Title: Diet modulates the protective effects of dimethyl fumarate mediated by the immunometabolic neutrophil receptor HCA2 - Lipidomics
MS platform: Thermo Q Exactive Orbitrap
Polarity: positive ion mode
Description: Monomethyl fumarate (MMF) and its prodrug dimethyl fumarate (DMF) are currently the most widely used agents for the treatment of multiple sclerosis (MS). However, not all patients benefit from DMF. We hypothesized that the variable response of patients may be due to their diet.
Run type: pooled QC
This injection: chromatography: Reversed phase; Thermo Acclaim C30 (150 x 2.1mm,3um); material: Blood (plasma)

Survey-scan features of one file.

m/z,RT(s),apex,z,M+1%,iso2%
1170.316,473,5.2e5,-,-,-
1538.112,477,8.9e6,1,85,44
1641.087,477,6.8e6,1,89,50
1610.107,477,5.2e6,1,103,-
1560.095,477,5.0e6,1,95,-
718.537,477,4.8e6,1,44,10
1663.069,477,4.2e6,1,95,80
1685.053,477,2.7e6,1,82,100
738.541,477,2.5e6,1,41,-
1208.333,477,1.6e6,-,-,-
1194.323,477,1.5e6,2,111,-
1598.612,477,1.4e6,2,117,-
1636.589,477,1.3e6,-,-,-
715.575,477,1.2e6,1,50,-
1625.594,477,1.2e6,-,-,-
936.652,477,1.0e6,2,123,-
1685.556,477,8.5e5,2,259,-
1235.301,477,6.6e5,-,-,-
1648.081,477,6.4e5,-,-,-
1611.610,477,6.3e5,-,-,-
792.043,477,5.0e5,-,-,-
1667.107,480,5.3e6,1,78,44
885.546,480,4.5e6,1,61,25
1195.329,480,4.4e6,2,147,-
1638.149,480,2.8e6,1,91,-
1586.611,480,2.5e6,-,-,-
1576.122,480,2.4e6,-,-,-
1550.114,480,2.3e6,1,91,43
1182.826,480,1.9e6,2,80,-
1649.088,480,1.8e6,1,63,-
1711.070,480,1.7e6,1,122,85
805.053,480,1.7e6,-,-,-
1660.130,480,1.6e6,-,-,-
1654.092,480,1.5e6,1,98,66
1573.102,480,1.3e6,1,138,103
841.617,480,1.3e6,1,44,-
889.525,480,1.3e6,1,71,-
1573.603,480,1.1e6,2,163,-
1208.836,480,1.1e6,-,-,-
790.572,480,8.7e5,-,-,-
